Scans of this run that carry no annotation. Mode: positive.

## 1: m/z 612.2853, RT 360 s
peak	m/z	I
1	455.287	327
2	473.296	234
3	483.252	294
4	553.245	303
5	556.202	195
6	571.265	999
7	572.266	270
8	587.265	186
9	589.267	873
10	590.282	321
11	591.236	255
12	591.275	237
13	594.270	315
14	607.280	723
15	608.291	249
16	609.283	303
17	610.255	219
18	612.287	303

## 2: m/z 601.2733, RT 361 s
peak	m/z	I
1	449.273	52
2	456.275	50
3	467.271	46
4	468.287	49
5	529.226	50
6	548.246	44
7	562.256	43
8	563.269	44
9	565.255	91
10	580.288	66
11	583.261	85
12	594.282	92
13	597.297	96
14	598.300	95
15	598.781	52
16	599.264	60
17	599.306	85
18	601.274	999

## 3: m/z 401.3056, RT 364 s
peak	m/z	I
1	93.069	297
2	159.125	289
3	171.114	192
4	203.142	205
5	211.139	284
6	239.099	180
7	252.187	213
8	269.190	368
9	279.200	188
10	287.092	226
11	297.225	272
12	307.246	255
13	317.219	272
14	348.273	313
15	365.284	230
16	383.294	255
17	399.157	176
18	401.304	999

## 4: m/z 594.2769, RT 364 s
peak	m/z	I
1	184.079	104
2	421.240	312
3	439.255	140
4	516.751	68
5	519.211	78
6	537.219	201
7	554.249	128
8	555.233	999
9	556.233	173
10	558.261	103
11	559.259	93
12	573.245	315
13	574.239	62
14	574.747	69
15	576.261	146
16	578.283	140
17	592.312	111
18	594.276	346

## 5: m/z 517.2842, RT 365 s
peak	m/z	I
1	253.197	205
2	269.192	240
3	271.208	457
4	347.275	827
5	348.274	234
6	365.286	999
7	366.290	248
8	383.297	747
9	384.299	359
10	401.308	510
11	402.311	348
12	445.240	338
13	462.264	894
14	463.260	396
15	464.268	206
16	480.277	460
17	481.277	259
18	514.286	301

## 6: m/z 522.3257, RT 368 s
peak	m/z	I
1	145.106	207
2	147.115	353
3	185.135	242
4	197.135	223
5	199.141	261
6	227.182	204
7	255.218	245
8	379.299	372
9	409.321	204
10	440.307	248
11	451.490	235
12	488.290	204
13	498.497	375
14	504.312	837
15	505.318	267
16	507.496	442
17	520.271	226
18	522.324	999

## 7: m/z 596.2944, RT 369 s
peak	m/z	I
1	179.942	50
2	347.695	44
3	455.785	47
4	462.264	92
5	503.944	52
6	516.249	48
7	542.201	59
8	543.215	64
9	554.240	52
10	560.283	79
11	561.282	90
12	567.222	44
13	567.312	42
14	572.250	103
15	578.267	146
16	580.294	73
17	594.283	112
18	596.296	999

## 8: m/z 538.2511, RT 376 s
peak	m/z	I
1	205.977	15
2	365.213	10
3	448.181	13
4	484.224	17
5	502.229	326
6	502.305	8
7	503.232	86
8	504.231	35
9	505.229	8
10	513.247	8
11	520.241	238
12	521.246	63
13	522.250	28
14	523.249	19
15	524.227	12
16	529.738	11
17	536.238	16
18	538.250	999

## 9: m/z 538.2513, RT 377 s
peak	m/z	I
1	148.005	19
2	204.974	21
3	365.210	12
4	433.939	13
5	448.181	40
6	484.214	23
7	486.195	16
8	502.230	440
9	503.233	122
10	504.229	28
11	507.493	19
12	520.241	241
13	521.240	77
14	522.237	23
15	523.240	13
16	523.285	15
17	536.248	26
18	538.251	999

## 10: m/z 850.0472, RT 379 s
peak	m/z	I
1	133.103	50
2	143.020	59
3	246.930	52
4	247.933	67
5	288.007	50
6	355.046	50
7	451.950	131
8	523.942	80
9	535.234	55
10	543.972	76
11	554.620	56
12	589.273	51
13	676.980	58
14	703.862	68
15	808.002	999
16	809.011	223
17	820.856	68
18	850.051	121

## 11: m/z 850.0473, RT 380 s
peak	m/z	I
1	158.906	66
2	215.974	61
3	227.925	76
4	236.960	61
5	329.206	68
6	508.296	59
7	528.240	75
8	538.258	99
9	563.814	69
10	575.349	62
11	582.268	109
12	589.291	63
13	655.144	77
14	675.976	73
15	746.179	59
16	808.002	999
17	809.008	261
18	850.042	144

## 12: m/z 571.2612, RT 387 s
peak	m/z	I
1	184.074	49
2	417.247	36
3	419.260	46
4	435.260	37
5	437.271	89
6	455.282	55
7	457.333	40
8	473.297	58
9	475.342	38
10	517.230	41
11	518.235	42
12	535.237	45
13	536.243	23
14	553.251	158
15	554.259	31
16	555.296	34
17	568.317	26
18	571.262	999

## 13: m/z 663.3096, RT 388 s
peak	m/z	I
1	98.070	93
2	144.080	80
3	203.011	71
4	243.993	72
5	357.153	76
6	418.029	88
7	437.275	122
8	533.549	82
9	548.243	76
10	553.250	162
11	569.883	112
12	571.261	999
13	572.268	254
14	573.258	143
15	581.065	82
16	585.233	93
17	589.284	122
18	663.314	156

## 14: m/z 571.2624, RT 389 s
peak	m/z	I
1	109.102	140
2	114.073	97
3	118.998	145
4	236.988	95
5	331.155	157
6	395.283	128
7	462.136	117
8	468.501	112
9	480.712	105
10	489.347	97
11	496.128	109
12	498.176	100
13	526.537	105
14	527.010	117
15	553.265	131
16	569.106	105
17	569.247	109
18	571.264	999

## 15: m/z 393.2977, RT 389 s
peak	m/z	I
1	125.136	160
2	133.062	99
3	139.010	121
4	159.123	99
5	176.151	118
6	202.927	110
7	237.095	102
8	252.020	129
9	254.079	135
10	263.873	99
11	292.856	140
12	361.024	110
13	373.002	118
14	373.087	99
15	373.203	99
16	373.264	121
17	376.235	116
18	393.299	999

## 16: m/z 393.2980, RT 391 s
peak	m/z	I
1	119.083	68
2	134.108	78
3	137.129	76
4	149.019	76
5	189.044	68
6	197.080	82
7	209.078	66
8	211.157	74
9	234.093	68
10	236.057	70
11	271.171	74
12	303.157	68
13	317.124	74
14	321.123	76
15	328.165	95
16	381.138	76
17	391.208	78
18	393.301	999

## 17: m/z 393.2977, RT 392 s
peak	m/z	I
1	93.063	121
2	149.026	171
3	163.110	96
4	175.054	101
5	192.871	96
6	214.997	89
7	246.917	121
8	257.950	101
9	270.906	92
10	304.969	87
11	319.069	84
12	323.112	87
13	339.012	96
14	350.117	185
15	364.107	89
16	374.142	89
17	382.132	99
18	393.300	999

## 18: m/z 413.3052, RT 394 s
peak	m/z	I
1	123.081	69
2	157.104	95
3	179.091	64
4	197.138	66
5	199.150	92
6	227.177	72
7	252.190	144
8	253.195	290
9	254.200	111
10	271.207	265
11	333.144	64
12	377.289	95
13	385.317	78
14	395.294	709
15	396.295	225
16	411.229	107
17	411.322	71
18	413.305	999

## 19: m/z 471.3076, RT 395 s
peak	m/z	I
1	123.033	64
2	145.103	66
3	149.136	58
4	151.006	56
5	153.059	99
6	181.087	62
7	197.134	53
8	227.061	57
9	240.185	75
10	244.139	61
11	302.112	73
12	427.350	60
13	428.170	57
14	431.205	56
15	434.021	84
16	441.292	54
17	453.296	102
18	471.306	999

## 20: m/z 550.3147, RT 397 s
peak	m/z	I
1	86.098	39
2	104.109	228
3	105.110	34
4	113.967	35
5	125.001	38
6	184.074	495
7	185.079	35
8	186.078	26
9	293.219	28
10	455.320	28
11	470.358	22
12	516.370	80
13	518.224	30
14	526.507	62
15	526.988	53
16	532.307	47
17	541.506	29
18	550.315	999

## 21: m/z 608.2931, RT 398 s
peak	m/z	I
1	179.070	21
2	189.951	40
3	260.025	24
4	435.269	19
5	469.519	22
6	508.223	21
7	536.227	34
8	554.262	190
9	555.257	47
10	558.256	20
11	570.255	22
12	572.263	80
13	573.279	35
14	590.283	135
15	591.279	91
16	593.278	24
17	605.407	25
18	608.293	999

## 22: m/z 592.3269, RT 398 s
peak	m/z	I
1	99.986	100
2	148.009	368
3	157.102	159
4	173.986	99
5	184.075	131
6	335.276	100
7	394.012	108
8	423.324	241
9	516.313	100
10	538.289	389
11	539.304	118
12	556.294	210
13	572.249	138
14	574.312	157
15	575.313	114
16	590.315	199
17	590.363	110
18	592.326	999

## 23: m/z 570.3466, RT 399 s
peak	m/z	I
1	145.101	65
2	187.150	41
3	253.197	156
4	255.212	101
5	256.216	42
6	262.113	65
7	281.230	52
8	335.273	142
9	336.279	70
10	363.308	64
11	391.305	68
12	516.314	999
13	517.318	352
14	518.316	107
15	534.324	382
16	535.328	114
17	536.333	66
18	552.333	135

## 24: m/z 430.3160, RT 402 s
peak	m/z	I
1	85.029	110
2	97.106	71
3	138.931	61
4	140.024	64
5	211.146	72
6	228.907	77
7	230.958	79
8	245.079	64
9	250.920	67
10	269.213	126
11	287.228	143
12	307.092	76
13	308.902	64
14	330.086	82
15	353.232	126
16	371.260	82
17	395.301	128
18	430.316	999

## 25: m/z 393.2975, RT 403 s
peak	m/z	I
1	135.120	88
2	163.978	95
3	194.996	81
4	197.134	196
5	201.052	92
6	205.997	90
7	233.007	83
8	243.941	95
9	261.013	79
10	280.117	95
11	315.157	77
12	319.126	88
13	321.014	88
14	355.268	241
15	361.889	117
16	367.125	88
17	374.271	81
18	393.300	999

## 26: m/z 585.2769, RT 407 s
peak	m/z	I
1	293.131	24
2	363.199	32
3	377.321	25
4	391.225	24
5	415.229	25
6	433.276	48
7	449.276	39
8	451.283	56
9	479.148	27
10	487.311	60
11	531.236	38
12	549.256	43
13	550.256	23
14	567.271	62
15	568.272	23
16	569.263	42
17	583.250	47
18	585.278	999

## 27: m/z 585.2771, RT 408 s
peak	m/z	I
1	106.077	116
2	132.088	80
3	191.040	90
4	257.133	78
5	267.145	86
6	297.126	98
7	345.193	98
8	433.277	129
9	454.373	90
10	491.315	88
11	540.493	92
12	548.061	80
13	549.261	106
14	550.252	94
15	564.521	78
16	567.265	100
17	583.259	239
18	585.278	999

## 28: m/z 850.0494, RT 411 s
peak	m/z	I
1	139.129	59
2	161.033	59
3	209.073	76
4	245.934	71
5	320.916	62
6	322.029	60
7	358.935	58
8	371.846	67
9	391.371	59
10	536.252	59
11	545.958	58
12	554.248	62
13	626.159	58
14	651.214	58
15	731.342	59
16	808.003	999
17	809.006	453
18	850.042	244

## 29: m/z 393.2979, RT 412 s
peak	m/z	I
1	136.046	84
2	137.093	75
3	142.948	77
4	149.025	111
5	175.968	82
6	181.092	79
7	203.136	77
8	223.127	82
9	255.845	84
10	265.940	138
11	273.023	84
12	274.078	88
13	299.031	86
14	324.977	88
15	328.152	136
16	347.190	82
17	357.023	88
18	393.297	999

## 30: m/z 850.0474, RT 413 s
peak	m/z	I
1	128.117	39
2	227.927	53
3	228.917	48
4	236.967	83
5	427.083	39
6	492.857	44
7	575.074	43
8	601.252	42
9	675.972	118
10	677.979	48
11	693.982	52
12	706.054	40
13	728.123	44
14	736.197	42
15	807.998	999
16	809.000	180
17	848.449	41
18	850.045	141

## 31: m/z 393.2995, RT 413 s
peak	m/z	I
1	95.082	106
2	149.017	123
3	157.103	126
4	165.971	146
5	175.026	118
6	217.038	103
7	255.051	115
8	271.005	103
9	309.908	129
10	319.000	138
11	328.091	103
12	344.157	121
13	349.004	103
14	349.168	100
15	355.252	98
16	358.010	187
17	391.195	98
18	393.300	999

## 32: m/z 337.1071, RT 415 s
peak	m/z	I
1	160.174	140
2	167.070	98
3	175.985	126
4	183.036	123
5	191.065	154
6	198.085	140
7	203.003	98
8	204.889	101
9	221.908	106
10	230.142	115
11	233.063	101
12	263.159	109
13	268.089	140
14	294.897	120
15	330.172	109
16	335.184	218
17	335.224	134
18	337.105	999

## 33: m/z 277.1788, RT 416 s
peak	m/z	I
1	116.963	70
2	121.104	77
3	123.032	87
4	138.058	91
5	145.016	121
6	173.048	66
7	194.894	72
8	204.975	62
9	209.085	60
10	213.929	79
11	227.183	81
12	235.005	64
13	235.133	64
14	235.169	72
15	241.151	79
16	248.032	96
17	259.137	72
18	277.179	999

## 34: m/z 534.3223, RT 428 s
peak	m/z	I
1	104.109	829
2	109.068	97
3	121.103	113
4	166.066	106
5	169.125	99
6	184.074	999
7	187.121	104
8	234.088	102
9	287.925	97
10	345.120	118
11	349.190	111
12	360.910	109
13	367.227	109
14	383.331	217
15	415.370	111
16	430.363	97
17	436.382	123
18	520.272	123

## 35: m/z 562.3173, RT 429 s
peak	m/z	I
1	119.071	180
2	142.937	188
3	153.029	202
4	256.216	166
5	349.290	180
6	377.047	175
7	387.256	166
8	403.237	166
9	404.191	184
10	434.165	202
11	498.994	210
12	526.293	451
13	538.257	250
14	542.199	171
15	544.883	175
16	559.381	184
17	560.306	333
18	562.317	999

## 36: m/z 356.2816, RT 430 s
peak	m/z	I
1	83.088	69
2	85.029	91
3	97.101	139
4	144.109	69
5	145.055	71
6	145.108	85
7	177.028	66
8	177.170	96
9	179.855	68
10	187.037	66
11	209.030	123
12	223.965	73
13	273.093	77
14	297.208	164
15	308.899	87
16	310.966	78
17	311.137	71
18	356.280	999

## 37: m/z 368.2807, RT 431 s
peak	m/z	I
1	85.031	298
2	99.052	102
3	123.079	82
4	136.085	87
5	169.071	92
6	188.937	112
7	201.163	107
8	205.016	89
9	233.209	84
10	251.155	104
11	279.075	92
12	324.939	82
13	326.134	119
14	331.093	92
15	331.149	114
16	334.982	119
17	357.655	119
18	368.279	999

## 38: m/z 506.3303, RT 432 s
peak	m/z	I
1	116.039	100
2	117.073	103
3	121.104	213
4	148.113	116
5	159.123	103
6	161.132	177
7	161.960	110
8	169.017	100
9	184.071	265
10	187.151	126
11	197.138	146
12	218.894	136
13	227.141	110
14	257.189	105
15	356.111	95
16	485.326	100
17	504.317	110
18	506.331	999

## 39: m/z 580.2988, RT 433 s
peak	m/z	I
1	151.080	61
2	166.072	56
3	184.073	104
4	325.181	61
5	413.021	62
6	419.288	64
7	422.960	62
8	461.171	64
9	487.554	59
10	522.068	58
11	524.232	62
12	543.377	117
13	544.073	58
14	544.276	552
15	551.004	64
16	562.273	161
17	578.287	348
18	580.295	999

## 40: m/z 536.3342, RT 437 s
peak	m/z	I
1	104.109	326
2	125.003	142
3	125.098	100
4	148.013	129
5	178.968	115
6	184.073	857
7	299.064	104
8	353.270	122
9	462.273	120
10	465.195	111
11	481.276	91
12	498.289	129
13	502.251	97
14	502.307	93
15	502.670	106
16	506.173	95
17	518.321	177
18	536.335	999

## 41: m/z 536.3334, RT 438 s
peak	m/z	I
1	104.110	306
2	124.121	153
3	148.004	413
4	151.116	211
5	161.135	143
6	184.074	351
7	185.080	199
8	241.085	143
9	275.917	160
10	301.006	189
11	323.932	150
12	336.247	160
13	394.278	150
14	422.063	150
15	462.270	156
16	484.251	244
17	527.504	150
18	536.331	999

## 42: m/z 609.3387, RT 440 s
peak	m/z	I
1	89.062	111
2	145.101	118
3	161.136	124
4	199.080	139
5	231.054	118
6	269.149	133
7	271.121	139
8	317.159	124
9	321.230	136
10	324.922	142
11	336.964	195
12	355.212	114
13	411.383	136
14	449.924	127
15	554.264	158
16	606.309	167
17	607.321	285
18	609.339	999

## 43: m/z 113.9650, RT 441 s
peak	m/z	I
1	82.000	109
2	90.949	382
3	91.002	607
4	92.003	102
5	113.965	999

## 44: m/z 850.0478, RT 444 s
peak	m/z	I
1	155.982	67
2	177.072	64
3	227.928	133
4	228.931	67
5	245.939	101
6	246.923	152
7	268.033	71
8	523.955	85
9	563.958	128
10	567.857	66
11	609.512	66
12	632.257	75
13	654.881	74
14	675.993	79
15	730.499	93
16	808.002	999
17	809.003	284
18	848.495	75

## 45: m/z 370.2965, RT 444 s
peak	m/z	I
1	81.073	105
2	85.101	177
3	95.090	112
4	99.991	105
5	111.043	144
6	111.077	93
7	129.059	481
8	147.069	144
9	167.183	156
10	209.193	93
11	224.091	93
12	239.123	88
13	271.110	177
14	324.985	128
15	331.685	98
16	337.004	130
17	346.394	128
18	370.296	999

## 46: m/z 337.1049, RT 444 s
peak	m/z	I
1	80.947	99
2	112.990	99
3	173.014	118
4	184.168	124
5	191.022	87
6	196.086	148
7	205.099	108
8	226.936	121
9	229.040	114
10	230.132	102
11	249.026	105
12	257.153	127
13	260.098	127
14	263.088	105
15	266.972	121
16	311.020	90
17	332.970	96
18	337.104	999

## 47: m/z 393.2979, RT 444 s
peak	m/z	I
1	81.072	162
2	85.026	102
3	121.033	116
4	123.082	88
5	177.012	146
6	200.020	96
7	207.134	105
8	209.031	116
9	214.990	127
10	219.138	107
11	226.853	91
12	248.082	99
13	261.986	102
14	318.042	107
15	331.215	102
16	372.257	91
17	375.162	107
18	393.298	999

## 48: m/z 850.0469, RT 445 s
peak	m/z	I
1	171.069	56
2	227.925	60
3	245.940	88
4	248.918	82
5	263.246	92
6	297.929	74
7	299.928	65
8	319.933	82
9	437.161	59
10	437.197	221
11	471.960	65
12	493.104	64
13	675.965	103
14	715.561	64
15	807.893	83
16	807.998	999
17	808.999	112
18	850.047	204

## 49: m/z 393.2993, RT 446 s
peak	m/z	I
1	80.946	652
2	85.029	673
3	119.086	836
4	139.043	775
5	144.009	897
6	145.108	877
7	159.120	754
8	207.102	693
9	225.010	897
10	286.889	673
11	325.203	673
12	334.198	693
13	339.044	693
14	350.999	999
15	360.085	734
16	369.209	693
17	382.053	795
18	388.854	734

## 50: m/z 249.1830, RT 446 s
peak	m/z	I
1	107.087	126
2	110.976	134
3	119.086	88
4	128.987	123
5	135.054	102
6	135.082	670
7	140.984	82
8	156.041	228
9	169.053	858
10	169.159	81
11	178.055	532
12	214.078	148
13	222.151	126
14	227.082	134
15	228.221	85
16	236.089	999
17	245.095	350
18	249.185	539

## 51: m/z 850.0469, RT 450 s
peak	m/z	I
1	146.998	45
2	149.943	61
3	215.969	53
4	228.911	66
5	245.936	72
6	246.923	72
7	280.093	48
8	294.988	47
9	323.076	50
10	431.941	60
11	437.195	143
12	672.455	50
13	675.993	105
14	726.578	45
15	808.000	999
16	809.002	167
17	847.489	55
18	850.048	153

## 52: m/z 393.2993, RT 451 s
peak	m/z	I
1	86.096	206
2	97.063	181
3	156.947	171
4	163.116	176
5	166.986	206
6	245.043	206
7	247.958	260
8	249.093	196
9	294.069	181
10	303.991	250
11	340.004	220
12	353.192	211
13	353.269	201
14	359.008	176
15	377.205	211
16	383.020	220
17	387.184	196
18	393.298	999

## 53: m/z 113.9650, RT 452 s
peak	m/z	I
1	81.995	106
2	84.962	153
3	90.950	517
4	91.004	999
5	92.000	149
6	95.014	114
7	97.930	55
8	100.947	125
9	113.962	259

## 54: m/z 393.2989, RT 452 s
peak	m/z	I
1	91.057	86
2	95.056	64
3	105.034	130
4	149.030	90
5	192.887	64
6	193.090	72
7	249.083	76
8	251.037	82
9	265.116	103
10	308.220	74
11	327.180	68
12	337.917	88
13	345.889	84
14	351.189	64
15	353.199	86
16	355.895	103
17	366.944	66
18	393.300	999

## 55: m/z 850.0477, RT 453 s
peak	m/z	I
1	111.975	36
2	133.102	40
3	228.913	65
4	292.033	41
5	410.964	40
6	431.948	57
7	437.193	101
8	438.181	70
9	485.247	41
10	502.713	54
11	533.371	55
12	604.134	38
13	635.979	37
14	687.010	38
15	807.998	999
16	809.005	163
17	841.463	46
18	850.054	136

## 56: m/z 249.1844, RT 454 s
peak	m/z	I
1	125.097	103
2	127.038	106
3	129.018	119
4	135.104	159
5	137.968	146
6	139.009	152
7	154.943	96
8	156.056	172
9	169.053	182
10	185.009	112
11	190.958	93
12	195.016	142
13	209.073	122
14	223.039	175
15	223.977	96
16	227.043	122
17	229.036	205
18	249.184	999

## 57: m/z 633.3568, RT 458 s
peak	m/z	I
1	76.023	92
2	85.028	57
3	93.072	61
4	117.071	129
5	130.086	79
6	131.017	58
7	131.087	120
8	151.046	70
9	162.019	84
10	234.050	63
11	377.987	54
12	411.259	116
13	431.888	62
14	457.337	90
15	474.332	70
16	532.954	59
17	545.235	55
18	633.357	999

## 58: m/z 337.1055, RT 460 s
peak	m/z	I
1	81.072	90
2	122.071	108
3	123.091	90
4	123.123	99
5	133.067	96
6	155.107	78
7	166.869	87
8	172.075	94
9	231.055	133
10	236.242	78
11	250.949	80
12	276.232	92
13	287.155	124
14	291.141	99
15	305.980	106
16	335.183	232
17	335.226	425
18	337.107	999

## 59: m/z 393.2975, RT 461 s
peak	m/z	I
1	139.003	78
2	139.076	92
3	143.079	99
4	184.075	90
5	193.131	76
6	211.055	80
7	223.990	99
8	227.019	123
9	254.100	85
10	270.045	78
11	301.110	85
12	325.663	87
13	329.121	111
14	336.160	99
15	370.954	80
16	384.995	87
17	391.222	198
18	393.300	999

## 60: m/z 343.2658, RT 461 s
peak	m/z	I
1	77.007	197
2	97.012	212
3	113.064	252
4	119.088	192
5	131.087	212
6	147.120	242
7	164.151	197
8	173.098	197
9	193.005	207
10	224.007	222
11	259.170	267
12	260.889	237
13	277.020	242
14	297.189	227
15	325.258	999
16	326.250	303
17	341.148	197
18	343.267	419

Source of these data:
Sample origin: Mus musculus
Acquired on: maXis 4G
Preparation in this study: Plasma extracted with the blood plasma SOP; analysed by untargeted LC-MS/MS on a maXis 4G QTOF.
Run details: group: germ-free mouse
Study: Nobel twin study blood plasma
Tags: blood, serum, twins, NAFLD, Cirrhosis
